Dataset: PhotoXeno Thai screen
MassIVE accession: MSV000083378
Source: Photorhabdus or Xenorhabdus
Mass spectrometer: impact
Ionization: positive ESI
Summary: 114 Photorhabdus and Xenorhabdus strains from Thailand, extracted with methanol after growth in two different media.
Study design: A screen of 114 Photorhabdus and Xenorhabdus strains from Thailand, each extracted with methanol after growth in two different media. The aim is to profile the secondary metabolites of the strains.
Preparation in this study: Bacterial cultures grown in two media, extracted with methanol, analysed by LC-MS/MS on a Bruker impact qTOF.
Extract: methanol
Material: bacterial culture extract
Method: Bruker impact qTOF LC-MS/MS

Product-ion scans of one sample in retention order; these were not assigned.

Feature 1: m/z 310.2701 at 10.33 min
very strong (>70%): 136.9744
strong (30-70%): 175.0344, 108.0099
medium (10-30%): 195.0618, 183.1067, 165.1381, 141.0179, 135.0321, 97.9893, 95.0496

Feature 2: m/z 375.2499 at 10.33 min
very strong (>70%): 265.1771
medium (10-30%): 326.2447, 317.2975, 273.1776, 196.0918, 154.0833, 143.1170, 131.0502, 129.0994, 95.0842

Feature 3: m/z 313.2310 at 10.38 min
very strong (>70%): 313.2355
medium (10-30%): 191.0836, 175.0335, 168.0224, 149.1290, 124.9834, 95.0839
weak (<10%): 169.1305, 169.0875, 125.0422

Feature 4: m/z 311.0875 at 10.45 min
very strong (>70%): 191.0862, 115.0537
strong (30-70%): 219.0813, 203.0855, 192.0892
medium (10-30%): 220.0823, 136.9743, 132.0526, 131.0477, 116.0572

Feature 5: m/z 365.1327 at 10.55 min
very strong (>70%): 365.1361
medium (10-30%): 219.0805, 129.1004
weak (<10%): 265.0866, 231.0794, 204.0881, 195.0638, 191.0853, 115.0531, 105.0323

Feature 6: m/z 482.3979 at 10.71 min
very strong (>70%): 326.2439
strong (30-70%): 333.2520, 299.3048, 282.2798, 276.7098, 220.1674, 196.1331
medium (10-30%): 439.3265, 412.3893, 327.2470

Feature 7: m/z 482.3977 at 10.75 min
very strong (>70%): 326.2439, 299.3046, 220.1670
strong (30-70%): 439.3286, 333.2517, 277.2118, 276.7109, 196.1337, 142.0848, 114.0900

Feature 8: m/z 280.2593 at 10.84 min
very strong (>70%): 220.0887, 192.0932
strong (30-70%): 203.0854, 191.0861
medium (10-30%): 221.0928, 205.1013, 204.0905, 202.0780, 193.0970, 149.0229

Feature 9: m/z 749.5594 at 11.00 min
very strong (>70%): 392.2776, 380.2773
medium (10-30%): 393.2805, 381.2798
weak (<10%): 414.2558, 394.2828, 392.3544, 382.2780, 320.2540, 124.0774

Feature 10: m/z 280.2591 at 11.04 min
very strong (>70%): 220.0883, 192.0934
strong (30-70%): 203.0855, 191.0853
medium (10-30%): 238.2518, 221.0916, 205.1007, 204.0922, 202.0780, 193.0971

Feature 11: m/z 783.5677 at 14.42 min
very strong (>70%): 393.2971
strong (30-70%): 413.2659
medium (10-30%): 414.2692, 394.3006
weak (<10%): 395.3030, 301.1406

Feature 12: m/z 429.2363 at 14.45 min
very strong (>70%): 158.9632
strong (30-70%): 393.2921, 226.9523
medium (10-30%): 427.3325, 427.3018, 427.2439, 294.9451, 197.1885, 189.0213, 175.0334

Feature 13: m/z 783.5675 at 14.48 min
very strong (>70%): 393.2969
strong (30-70%): 413.2659
medium (10-30%): 414.2690, 394.3006
weak (<10%): 415.2718, 395.3032, 301.1414

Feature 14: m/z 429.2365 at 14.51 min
very strong (>70%): 226.9529, 179.0013, 158.9640
strong (30-70%): 427.2534, 194.9969, 164.9857
medium (10-30%): 427.3036, 247.0636, 180.9806, 165.9840

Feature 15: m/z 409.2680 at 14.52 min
very strong (>70%): 301.1408
strong (30-70%): 189.0166
medium (10-30%): 406.3487, 302.1428, 184.8882, 175.0340, 171.0061, 135.0007
weak (<10%): 190.0204, 151.0939
